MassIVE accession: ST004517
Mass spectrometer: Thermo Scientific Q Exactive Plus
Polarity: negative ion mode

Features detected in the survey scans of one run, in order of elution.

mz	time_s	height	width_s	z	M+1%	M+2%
445.2958	768	1.3e5	3	1	30	-
443.0884	768	7.9e4	5	-	-	-
331.1916	768	3.8e5	4	1	19	-
374.2912	769	1.0e5	4	-	-	-
573.1812	769	8.3e4	4	1	40	-
571.1134	770	4.4e5	5	1	19	-
540.3000	770	7.0e5	4	1	30	3
528.1412	770	6.0e5	2	1	21	-
506.1204	770	3.7e5	2	-	-	-
315.2539	770	3.6e5	3	1	21	-
266.1034	770	1.8e5	2	-	-	-
557.1176	770	1.3e5	2	-	-	-
525.3255	770	1.1e5	6	1	36	-
525.1136	770	9.7e4	3	-	-	-
265.1576	770	8.0e4	7	-	-	-
853.2089	770	7.9e4	2	-	-	-
575.1084	771	2.4e5	5	1	17	-
614.1190	771	8.8e4	4	-	-	-
430.2267	771	8.2e4	2	-	-	-
549.1153	771	1.3e5	2	-	-	-
494.2581	771	1.1e5	4	-	-	-
419.2802	772	7.5e5	3	1	26	-
227.1654	772	3.0e5	3	-	-	-
609.1327	772	2.2e5	2	1	21	-
539.3592	772	1.7e5	23	1	35	-
300.1242	772	1.1e5	2	-	-	-
405.2646	772	9.3e4	5	-	-	-
553.1431	773	7.4e5	3	1	18	-
592.1540	773	3.0e5	3	-	-	-
438.2625	773	3.0e5	4	1	22	-
570.1331	773	2.1e5	3	-	-	-
361.2385	773	1.3e5	2	1	26	-
326.9033	773	1.3e5	23	-	-	-
185.9496	773	2.3e5	80	-	-	-
463.1116	773	1.7e5	4	1	22	-
875.2549	773	1.7e5	3	1	44	-
697.1776	773	1.1e5	3	-	-	-
621.1302	773	7.8e4	3	-	-	-
258.9159	774	1.6e5	69	-	-	-
449.2912	774	1.2e5	6	1	28	-
449.3273	775	4.5e5	3	1	30	-
495.3329	775	4.2e5	3	1	30	-
539.3408	775	1.2e5	12	1	30	-
507.1011	775	9.8e4	5	1	18	-
243.1967	775	2.1e5	2	-	-	-
465.2707	775	1.5e5	2	-	-	-
263.1654	775	1.1e5	2	-	-	-
514.3171	775	8.9e4	2	1	35	-
505.1141	776	2.9e5	2	-	-	-
401.1817	776	1.2e5	2	-	-	-
563.1193	776	8.1e5	3	1	33	7
545.1209	776	1.1e5	5	1	19	-
253.9371	776	9.8e4	16	-	-	-
394.8904	776	8.2e4	22	-	-	-
365.9140	776	7.8e4	15	-	-	-
592.1536	776	5.6e5	3	1	24	-
635.1256	776	3.5e5	4	1	21	-
570.1329	776	3.5e5	3	1	18	-
621.1298	776	1.3e5	3	-	-	-
555.2995	776	1.2e5	4	1	28	-
287.9715	776	7.7e4	16	-	-	-
345.2104	777	8.6e5	3	1	19	4
451.3166	777	1.3e5	2	-	-	-
468.3446	777	1.1e5	2	-	-	-
613.1275	777	9.5e4	3	-	-	-
390.3226	777	8.1e4	3	-	-	-
419.2802	778	2.3e5	3	1	26	-
401.1944	778	2.2e5	2	-	-	-
379.2125	778	1.2e5	2	-	-	-
639.1206	778	1.4e5	4	1	26	60
537.3255	779	5.6e5	5	1	35	-
438.2626	779	4.6e5	3	1	22	-
375.1813	779	1.8e5	3	1	24	-
256.1919	779	1.1e5	3	-	-	-
489.1304	780	6.0e5	3	1	17	-
670.1413	780	3.0e5	2	1	35	-
692.1618	780	2.0e5	2	1	35	-
528.1414	780	1.7e5	3	-	-	-
455.2415	780	1.7e5	6	1	23	-
643.1220	780	1.5e5	2	-	-	-
476.3016	780	9.1e5	3	1	26	-
805.5830	780	6.8e5	3	-	-	-
537.2158	780	4.0e5	3	1	32	36
699.1382	780	3.3e5	4	1	26	-
673.1450	780	2.8e5	3	1	25	-
285.2072	780	2.8e5	3	-	-	-
527.2605	780	2.6e5	3	1	27	-
498.2834	780	2.1e5	3	1	49	13
493.3172	780	1.9e5	3	1	29	-
571.1137	780	1.9e5	5	1	21	-
350.2336	780	1.7e5	3	-	-	-
447.3117	780	1.4e5	3	1	35	-
237.1862	780	1.3e5	6	-	-	-
400.2704	780	1.2e5	3	-	-	-
476.2642	780	1.2e5	3	-	-	-
605.2031	780	1.1e5	3	-	-	-
427.2621	780	1.1e5	3	-	-	-
311.2230	780	1.1e5	11	-	-	-
346.2054	780	8.8e4	3	-	-	-
97.4393	780	8.7e4	3	-	-	-
313.2386	781	7.9e5	3	1	20	-
240.1607	781	4.2e5	3	1	12	-
714.5078	781	3.0e5	105	-	-	-
609.1330	781	1.7e5	5	-	-	-
701.4693	781	1.6e5	7	1	37	-
656.1662	782	4.8e5	4	1	24	-
634.1458	782	2.7e5	4	1	19	-
405.2647	782	2.3e5	3	1	26	-
520.3646	782	2.0e5	3	-	-	-
243.1967	782	1.4e5	4	-	-	-
703.1335	782	1.0e5	4	-	-	-
469.1079	782	4.0e5	3	-	-	-
339.2541	782	1.1e5	3	-	-	-
499.3090	782	8.2e4	6	1	30	-
513.2892	783	2.8e5	8	1	30	-
607.3490	783	2.3e5	5	1	35	-
269.2124	783	9.0e4	5	-	-	-
551.1276	783	8.9e4	5	-	-	-
659.4215	783	8.2e4	3	-	-	-
737.1578	784	1.0e5	5	1	24	-
271.1917	784	9.8e4	3	-	-	-
763.1731	784	1.2e5	4	1	24	-
434.2677	784	1.1e5	3	-	-	-
293.2124	784	9.7e4	6	1	25	-
555.2996	785	6.8e5	8	1	35	5
383.2416	785	3.5e5	3	1	20	-
400.2704	785	2.4e5	3	1	22	-
635.1257	785	1.5e5	6	1	18	-
309.2073	785	1.3e5	6	1	18	-
277.1844	785	1.1e5	16	1	16	-
422.2526	785	1.0e5	2	-	-	-
494.3603	785	8.1e4	3	-	-	-
431.3164	785	8.1e4	8	1	25	-
553.1430	785	9.5e5	3	1	22	-
592.1537	785	4.0e5	3	1	24	-
570.1330	785	1.9e5	3	1	20	-
229.1446	785	1.5e5	3	-	-	-
433.2958	785	1.4e5	3	1	28	-
467.3371	785	1.3e5	3	-	-	-
564.3305	785	9.1e4	3	-	-	-
313.0785	786	6.7e5	3	-	-	-
681.1675	786	5.5e5	2	1	26	-
389.2694	786	4.8e5	3	1	23	-
457.2571	786	3.4e5	2	1	30	-
720.1785	786	2.6e5	2	1	26	-
474.2859	786	1.7e5	2	-	-	-
476.2783	786	1.6e5	4	1	25	-
698.1574	786	1.6e5	2	-	-	-
314.0778	786	1.2e5	2	-	-	-
515.3048	786	8.7e4	4	-	-	-
91.0219	786	7.7e4	2	-	-	-
334.2058	787	6.0e5	4	1	17	5
519.1297	787	1.3e5	3	-	-	-
419.2802	787	1.1e5	3	-	-	-
572.1311	787	6.4e5	2	1	20	-
444.3330	787	4.6e5	3	1	26	-
550.1106	787	3.4e5	2	-	-	-
255.2329	787	1.4e5	3	-	-	-
827.1873	787	7.9e4	3	-	-	-
577.1352	788	1.9e5	2	-	-	-
479.3377	788	3.4e5	4	1	29	-
699.1376	788	1.2e5	5	1	22	-
699.3806	788	7.9e4	3	-	-	-
297.1683	789	2.8e5	3	-	-	-
392.2630	789	2.8e5	3	1	22	-
535.3100	789	2.1e5	6	1	34	-
443.3491	789	1.6e5	3	-	-	-
762.1923	789	8.7e4	3	-	-	-
617.1552	790	9.2e5	3	1	21	2
656.1663	790	4.5e5	3	1	24	-
634.1456	790	2.6e5	3	1	21	-
575.1196	790	2.5e5	2	-	-	-
433.3322	790	2.1e5	4	1	30	-
422.2678	790	1.3e5	3	1	26	-
509.2967	790	7.9e4	4	-	-	-
333.1354	791	2.8e5	5	1	16	-
372.1463	791	1.6e5	5	1	17	-
350.1255	791	8.1e4	5	-	-	-
277.1445	791	1.3e5	3	-	-	-
146.9235	791	1.0e5	70	-	-	-
665.1198	791	9.5e4	3	-	-	-
763.1712	791	8.9e4	5	1	25	-
636.1433	792	7.3e5	2	1	23	-
447.3114	792	4.5e5	3	1	31	-
614.1226	792	3.6e5	2	-	-	-
192.9289	792	1.7e5	69	-	-	-
539.3591	792	1.1e5	6	1	33	-
499.3098	793	8.8e5	4	1	30	5
415.2101	793	3.5e5	2	1	27	-
464.1595	793	2.3e5	3	1	31	-
425.1488	793	1.8e5	3	1	23	-
241.1810	793	1.7e5	3	-	-	-
432.2388	793	1.6e5	2	-	-	-
520.3644	793	1.4e5	3	1	33	-
809.2159	793	1.4e5	3	1	22	-
361.1327	793	1.2e5	2	-	-	-
407.1383	793	9.5e4	2	-	-	-
483.1974	793	8.5e4	2	-	-	-
454.2209	793	8.2e4	2	-	-	-
393.2281	793	8.1e4	2	-	-	-
495.3326	793	7.7e5	3	1	29	5
681.1674	793	6.2e5	5	1	22	3
720.1784	793	2.7e5	5	1	30	-
698.1576	793	1.6e5	5	1	21	-
378.2318	793	8.6e4	4	-	-	-
517.3149	794	1.6e5	3	1	33	-
534.3435	794	1.1e5	3	1	32	-
491.3378	794	1.1e5	3	-	-	-
419.2803	794	5.1e5	2	1	28	-
700.1559	795	6.4e5	2	1	25	-
678.1352	795	3.7e5	2	1	20	-
729.1324	795	8.0e4	2	-	-	-
297.1529	796	8.9e5	8	1	18	4
508.2738	796	1.0e5	4	1	26	-
550.1106	796	1.7e5	5	1	15	-
356.2807	796	1.3e5	2	-	-	-
341.2697	796	8.0e4	3	-	-	-
745.1802	797	4.0e5	5	1	23	-
784.2138	797	1.9e5	5	1	34	-
762.1925	797	1.4e5	4	1	24	-
759.5330	797	1.3e5	7	1	40	-
452.2782	798	9.5e5	3	1	24	3
533.1445	798	1.2e5	2	-	-	-
223.0284	798	1.0e5	3	-	-	-
578.2768	798	9.5e4	4	1	29	-
725.1576	799	7.0e5	2	1	26	-
764.1908	799	3.1e5	2	1	31	-
742.1478	799	1.7e5	2	1	26	-
533.1204	799	9.4e5	5	1	18	3
479.3377	799	3.1e5	6	1	31	-
339.2154	799	2.3e5	3	-	-	-
809.2162	799	2.1e5	6	1	36	-
572.1313	799	1.8e5	5	1	20	-
269.2124	799	9.1e4	4	-	-	-
636.1434	800	9.2e5	5	1	22	3
614.1227	800	5.7e5	5	1	18	-
540.3303	800	2.3e5	3	-	-	-
449.3273	800	1.9e5	3	1	31	-
587.1039	800	1.2e5	4	1	20	36
848.2527	800	1.2e5	6	1	33	-
433.2960	800	1.1e5	5	1	27	-
826.2067	800	9.8e4	5	1	25	-
315.2541	800	8.9e4	4	-	-	-
665.1197	800	7.8e4	4	-	-	-
291.1967	800	1.2e5	2	-	-	-
465.3219	800	1.0e5	2	-	-	-
433.3320	800	8.0e4	4	1	29	-
789.1928	801	3.7e5	2	1	24	-
267.1967	801	2.2e5	2	1	15	-
828.2050	801	1.8e5	2	1	31	-
806.1835	801	1.3e5	2	-	-	-
845.2422	802	3.9e5	3	1	52	15
363.2153	802	9.9e4	3	1	26	-
378.2319	802	6.7e5	4	1	19	4
873.2557	802	1.2e5	5	-	-	-
313.2385	802	1.1e5	3	1	16	-
481.3533	802	8.5e5	3	1	32	-
212.9372	802	2.2e5	27	-	-	-
523.3641	802	1.5e5	9	-	-	-
398.3274	802	9.0e4	2	-	-	-
365.9140	802	8.5e4	34	-	-	-
299.9192	802	7.9e4	35	-	-	-
477.3585	803	2.2e5	9	1	32	-
84.0078	803	1.8e5	12	-	-	-
588.1295	803	9.9e4	2	-	-	-
678.1352	803	6.5e5	4	1	20	-
491.3376	803	1.9e5	5	1	41	-
581.0135	803	1.5e5	2	-	-	-
853.2319	803	1.3e5	3	-	-	-
651.1164	803	1.3e5	4	-	-	-
729.1326	803	1.2e5	5	-	-	-
571.1394	803	1.1e5	2	-	-	-
583.0105	803	1.0e5	2	-	-	-
173.9262	804	1.6e5	28	-	-	-
429.2968	805	8.0e5	4	1	23	3
411.3592	805	3.9e5	3	1	27	-
221.1548	805	2.8e5	2	1	15	-
439.2466	805	2.1e5	5	1	23	-
463.3429	805	9.0e4	3	-	-	-
255.1968	805	3.0e5	3	-	-	-
285.2073	805	1.1e5	3	-	-	-
742.1478	806	3.8e5	5	1	23	-
370.2963	806	1.3e5	3	-	-	-
652.1426	806	1.2e5	2	-	-	-
635.1519	806	6.4e5	3	1	23	-
674.1627	806	2.9e5	3	-	-	-
373.0453	806	1.5e5	3	-	-	-
345.2436	806	1.2e5	3	1	27	-
394.8905	806	9.8e4	33	-	-	-
937.2722	806	8.6e4	5	1	32	-
764.1906	807	9.4e5	5	1	31	5
621.1247	807	5.9e5	2	1	36	-
1197.2754	807	4.1e5	2	1	72	28
485.1157	807	1.6e5	4	1	31	13
251.1654	807	1.3e5	2	-	-	-
259.1916	807	1.0e5	2	-	-	-
389.1971	807	9.9e4	3	-	-	-
793.1680	807	9.5e4	5	1	21	-
645.0260	807	9.3e4	3	-	-	-
745.1803	808	1.5e5	4	-	-	-
361.2384	808	1.1e5	3	-	-	-
715.1288	808	9.9e4	5	-	-	-
269.2122	808	1.3e5	2	-	-	-
385.2384	808	8.5e4	3	-	-	-
699.1640	809	7.1e5	3	-	-	-
508.3560	809	4.3e5	34	1	31	7
738.1751	809	4.0e5	3	1	29	-
144.9234	809	3.9e5	24	-	-	-
303.2177	809	2.7e5	3	-	-	-
499.3099	809	2.6e5	5	1	31	7
716.1548	809	1.9e5	2	-	-	-
527.3048	809	1.3e5	5	-	-	-
385.2498	809	1.1e5	3	-	-	-
472.3643	809	8.7e4	3	1	23	-
247.1703	810	5.4e5	3	1	16	-
828.2049	810	5.1e5	4	1	30	5
806.1834	810	2.6e5	4	1	26	-
405.2646	810	2.3e5	3	1	23	-
543.3364	810	1.3e5	5	1	45	-
311.1837	810	8.0e4	2	-	-	-
436.2832	810	6.4e5	3	1	26	-
347.2439	810	3.9e5	3	1	18	-
479.3217	810	1.5e5	3	1	31	-
809.2162	810	1.3e5	7	1	26	-
564.3724	810	9.1e4	3	1	43	-
779.1636	810	8.4e4	4	-	-	-
462.1805	810	8.4e4	3	1	33	-
391.2702	811	3.4e5	3	1	25	-
481.3534	811	2.7e5	5	1	29	-
435.2964	811	2.3e5	3	-	-	-
293.2123	811	1.9e5	3	1	20	-
639.3960	811	1.4e5	3	-	-	-
763.1991	811	4.0e5	3	-	-	-
802.2111	811	3.2e5	3	1	31	-
478.2939	811	2.9e5	4	1	25	-
892.2453	811	2.6e5	4	1	31	-
870.2231	811	1.8e5	4	1	27	-
780.1903	811	1.7e5	3	-	-	-
495.2793	811	1.1e5	10	1	37	-
853.2321	812	5.5e5	4	1	29	6
373.0452	813	5.1e5	3	1	27	-
597.1328	813	4.6e5	3	1	21	-
307.1224	813	2.7e5	4	-	-	-
636.1433	813	1.1e5	3	-	-	-
917.2480	814	3.2e5	3	1	33	-
827.2134	814	2.1e5	3	-	-	-
866.2503	814	2.0e5	3	-	-	-
276.1969	814	1.6e5	2	-	-	-
956.2431	814	1.6e5	4	1	36	-
493.3018	814	1.6e5	2	-	-	-
844.2290	814	1.2e5	3	-	-	-
934.2394	814	1.2e5	4	-	-	-
481.2992	815	6.8e5	6	1	33	3
700.1555	815	5.1e5	3	1	25	-
343.2852	815	3.3e5	3	-	-	-
397.1682	815	2.7e5	3	-	-	-
678.1348	815	2.2e5	3	-	-	-
495.3091	815	2.0e5	25	-	-	-
496.3110	815	1.4e5	5	1	24	-
1020.2577	815	1.1e5	3	-	-	-
419.0506	815	1.0e5	4	-	-	-
84.0090	815	7.7e5	7	-	-	-
348.2213	815	4.1e5	5	1	21	-
433.2181	815	3.8e5	4	1	19	-
981.2453	815	2.5e5	3	1	32	-
891.2528	815	1.8e5	3	-	-	-
404.2416	815	1.8e5	3	-	-	-
343.2489	815	1.7e5	3	-	-	-
472.2290	815	1.6e5	4	-	-	-
382.2597	815	1.4e5	3	-	-	-
333.2201	815	1.3e5	3	-	-	-
817.5765	815	1.2e5	7	1	47	-
328.2493	816	7.2e5	3	1	22	-
144.9234	816	4.8e5	8	-	-	-
645.0259	816	1.7e5	3	-	-	-
764.1905	817	5.3e5	3	1	29	-
538.1785	817	3.7e5	2	1	40	17
742.1477	817	2.7e5	3	1	24	-
371.0658	817	1.6e5	3	1	28	-
435.1514	817	1.3e5	3	1	29	-
366.2649	817	1.3e5	2	-	-	-
562.3748	817	1.2e5	5	1	28	-
1045.2603	817	1.1e5	2	1	31	-
955.2518	817	9.5e4	2	-	-	-
994.2643	817	8.9e4	2	1	45	-
715.1285	817	7.8e4	2	-	-	-
523.3639	817	4.3e5	6	1	36	6
284.2232	817	1.3e5	2	1	32	-
353.2310	818	2.5e5	2	1	20	-
789.1930	818	7.5e5	3	1	30	5
828.2051	818	3.7e5	3	1	30	6
234.1501	818	2.1e5	2	1	13	-
806.1836	818	2.0e5	3	1	28	-
479.3376	818	2.0e5	3	1	29	-
709.0386	818	1.2e5	4	-	-	-
433.3321	818	9.0e4	3	1	24	-
711.0356	818	8.0e4	3	-	-	-
499.3100	819	2.4e5	6	1	32	7
853.2318	820	4.8e5	4	1	30	6
892.2450	820	2.7e5	3	1	32	6
